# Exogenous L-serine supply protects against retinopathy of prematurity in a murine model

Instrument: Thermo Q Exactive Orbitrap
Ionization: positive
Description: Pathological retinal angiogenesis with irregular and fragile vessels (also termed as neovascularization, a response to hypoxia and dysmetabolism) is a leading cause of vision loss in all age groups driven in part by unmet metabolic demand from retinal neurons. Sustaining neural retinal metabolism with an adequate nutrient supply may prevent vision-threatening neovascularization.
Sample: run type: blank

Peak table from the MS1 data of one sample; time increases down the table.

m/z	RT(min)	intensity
145.013	21.09	2.5e4
173.080	21.09	9.2e3
301.151	21.09	6.2e3
274.273	21.09	6.1e3
131.118	21.11	3.1e4
150.026	21.11	6.1e3
140.959	21.14	1.9e4
203.955	21.16	8.3e3
278.902	21.18	3.5e4
325.159	21.18	1.0e4
353.935	21.18	9.6e3
169.133	21.18	7.1e3
246.076	21.18	6.9e3
242.907	21.20	1.3e4
81.070	21.20	7.8e3
293.115	21.20	7.5e3
105.954	21.23	4.0e4
322.846	21.23	8.6e3
219.899	21.23	8.1e3
231.065	21.23	6.6e3
296.045	21.23	6.0e3
218.936	21.25	2.9e4
164.930	21.25	2.8e4
144.950	21.25	2.3e4
322.866	21.25	1.2e4
347.142	21.25	9.1e3
128.927	21.25	7.8e3
279.902	21.25	6.5e3
129.054	21.25	6.3e3
242.972	21.27	3.3e4
242.914	21.32	8.7e3
156.961	21.32	6.7e3
260.171	21.32	6.4e3
221.897	21.34	7.2e3
164.920	21.34	7.2e3
226.904	21.36	7.6e3
161.184	21.36	7.6e3
222.907	21.36	6.7e3
300.884	21.39	2.4e4
308.885	21.39	1.5e4
